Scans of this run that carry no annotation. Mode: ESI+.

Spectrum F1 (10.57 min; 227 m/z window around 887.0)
80.9553, 102; 87.0501, 98; 89.0659, 287; 96.9252, 209; 100.1156, 394;
112.8958, 525; 114.8931, 184; 128.0707, 82; 128.9536, 269; 133.0861, 82;
139.9148, 106; 144.9276, 118; 147.0031, 82; 162.9770, 92; 164.9208, 97;
182.1542, 157; 209.1651, 597; 210.1491, 999; 211.1527, 120; 215.1281, 127;
226.1916, 118; 227.1756, 88; 228.1597, 140; 309.2540, 89; 326.2805, 140;
336.2283, 167; 679.5126, 112; 701.4940, 98

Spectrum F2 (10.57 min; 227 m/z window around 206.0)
51.0233, 95; 53.0389, 84; 55.0546, 191; 57.0702, 29; 59.0606, 87;
62.9293, 40; 65.0387, 49; 67.0544, 43; 69.0700, 33; 77.0409, 62;
79.0591, 50; 81.0773, 52; 83.0567, 27; 83.0931, 85; 91.0595, 93;
93.0742, 39; 95.0535, 186; 95.0899, 41; 98.9788, 27; 100.1155, 999;
101.1178, 62; 105.0460, 74; 105.0711, 31; 107.0868, 35; 109.0649, 28;
109.1012, 27; 115.0543, 27; 141.0005, 124

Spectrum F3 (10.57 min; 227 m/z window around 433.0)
55.0545, 999; 56.0579, 40; 57.0702, 50; 59.0606, 40; 82.0726, 113;
83.0567, 118; 83.0931, 293; 98.0998, 52; 100.0791, 103; 100.1155, 876;
101.1177, 55; 110.0601, 55; 111.0441, 147; 128.0706, 41; 163.6437, 60;
182.1540, 200; 209.1648, 62; 210.1488, 294; 211.1523, 37; 213.1779, 85;
227.1754, 148; 228.1595, 65; 242.1750, 76; 276.7277, 39; 337.2120, 68;
343.3067, 149; 369.2382, 73; 423.2460, 42

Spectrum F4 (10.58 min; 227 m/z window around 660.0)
55.0545, 130; 82.0726, 31; 83.0566, 24; 83.0930, 163; 100.0791, 78;
100.1155, 999; 101.1177, 64; 110.0600, 40; 111.0441, 174; 112.0757, 43;
126.0914, 30; 127.0866, 29; 128.0706, 139; 139.0866, 65; 140.0706, 63;
182.1539, 641; 183.1574, 75; 192.1383, 22; 209.1648, 185; 210.1488, 340;
211.1523, 42; 226.1913, 56; 227.1754, 25; 627.4323, 426; 628.4357, 150;
629.4378, 34; 649.4144, 96; 650.4175, 30

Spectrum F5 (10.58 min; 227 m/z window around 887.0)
80.9553, 90; 87.0501, 126; 89.0658, 265; 96.9252, 215; 100.1156, 409;
112.8958, 460; 114.8931, 191; 128.9536, 239; 133.0860, 102; 139.9148, 91;
144.9276, 113; 147.0029, 103; 162.9768, 84; 164.9206, 93; 182.1541, 123;
209.1650, 623; 210.1490, 999; 211.1526, 125; 215.1280, 135; 226.1914, 129;
228.1596, 129; 309.2539, 85; 326.2802, 151; 336.2281, 155; 435.3329, 80;
453.3415, 82; 679.5126, 91; 701.4941, 87

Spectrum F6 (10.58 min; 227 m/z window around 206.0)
50.0155, 30; 51.0233, 96; 53.0389, 83; 55.0546, 224; 59.0494, 31;
59.0606, 84; 62.9292, 46; 65.0387, 54; 67.0544, 55; 69.0700, 32;
77.0409, 65; 79.0590, 57; 81.0773, 51; 83.0931, 83; 91.0594, 90;
93.0742, 38; 95.0535, 201; 95.0898, 44; 98.9787, 30; 100.1155, 999;
101.1178, 65; 105.0460, 67; 105.0712, 33; 107.0867, 30; 109.0648, 30;
109.1013, 30; 115.0543, 33; 141.0005, 116

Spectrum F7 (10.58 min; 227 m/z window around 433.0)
55.0546, 999; 56.0579, 44; 57.0702, 49; 59.0606, 50; 82.0726, 118;
83.0567, 101; 83.0931, 271; 98.0998, 51; 100.0791, 109; 100.1155, 886;
101.1178, 52; 110.0600, 52; 111.0441, 153; 128.0705, 42; 163.6437, 58;
182.1540, 197; 209.1649, 59; 210.1489, 317; 211.1523, 43; 213.1779, 82;
227.1754, 153; 228.1595, 59; 242.1751, 89; 326.2800, 42; 337.2119, 68;
343.3066, 148; 369.2384, 80; 423.2471, 40

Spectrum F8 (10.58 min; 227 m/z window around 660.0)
55.0546, 128; 82.0726, 27; 83.0567, 21; 83.0931, 157; 98.0998, 22;
100.0791, 76; 100.1155, 999; 101.1178, 67; 110.0601, 42; 111.0441, 169;
112.0757, 44; 126.0914, 31; 127.0866, 26; 128.0706, 130; 139.0866, 69;
140.0707, 71; 182.1540, 578; 183.1574, 74; 209.1649, 190; 210.1489, 331;
211.1524, 46; 226.1914, 56; 227.1754, 25; 627.4326, 306; 628.4360, 121;
636.5055, 28; 649.4146, 71; 650.4176, 24

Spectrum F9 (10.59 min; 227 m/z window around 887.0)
80.9553, 93; 87.0501, 113; 89.0659, 312; 96.9252, 218; 100.1156, 441;
112.8958, 504; 114.8932, 216; 128.0707, 88; 128.9536, 252; 133.0860, 102;
139.9148, 104; 144.9276, 111; 147.0030, 107; 162.9769, 115; 164.9207, 88;
182.1542, 155; 209.1651, 636; 210.1491, 999; 211.1526, 125; 215.1281, 146;
226.1915, 140; 228.1598, 148; 309.2540, 79; 326.2804, 170; 336.2282, 169;
435.3331, 80; 679.5117, 116; 701.4937, 109

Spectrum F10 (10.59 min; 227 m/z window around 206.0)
51.0233, 80; 53.0389, 83; 55.0546, 197; 57.0702, 29; 59.0606, 84;
62.9292, 44; 65.0387, 40; 67.0544, 53; 69.0700, 34; 77.0409, 68;
78.9992, 29; 79.0590, 55; 81.0773, 53; 83.0931, 87; 91.0594, 85;
93.0742, 38; 95.0535, 178; 95.0899, 38; 98.9788, 29; 100.1155, 999;
101.1178, 64; 105.0460, 75; 105.0711, 34; 107.0867, 43; 109.0648, 29;
109.1011, 35; 115.0543, 29; 141.0005, 110

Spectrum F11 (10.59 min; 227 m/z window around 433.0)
55.0545, 999; 56.0579, 44; 57.0702, 50; 59.0606, 50; 82.0726, 114;
83.0567, 115; 83.0930, 280; 98.0998, 40; 100.0791, 94; 100.1155, 785;
101.1177, 53; 110.0601, 47; 111.0441, 131; 112.0757, 31; 128.0705, 37;
163.6437, 43; 182.1540, 178; 209.1647, 43; 210.1489, 237; 211.1524, 33;
213.1779, 63; 227.1754, 124; 228.1594, 52; 242.1751, 63; 337.2116, 51;
343.3067, 108; 369.2382, 56; 423.2472, 36

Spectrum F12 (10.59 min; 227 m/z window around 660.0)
55.0545, 117; 82.0725, 27; 83.0930, 152; 98.0998, 20; 100.0791, 74;
100.1155, 999; 101.1177, 68; 110.0601, 39; 111.0440, 155; 112.0757, 43;
126.0914, 30; 127.0866, 28; 128.0706, 125; 139.0866, 65; 140.0706, 65;
182.1539, 549; 183.1574, 67; 192.1382, 23; 209.1648, 191; 210.1488, 323;
211.1525, 41; 226.1913, 53; 227.1756, 21; 627.4324, 214; 628.4358, 78;
636.5056, 55; 637.5093, 25; 649.4144, 48

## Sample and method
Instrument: Q Exactive HF-X
Sample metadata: method: Q Exactive HF-X Orbitrap, ESI positive, DIA; run type: blank
Title: MCOH LC-Orbitrap HRMS ESI+ POC Dataset
Keywords: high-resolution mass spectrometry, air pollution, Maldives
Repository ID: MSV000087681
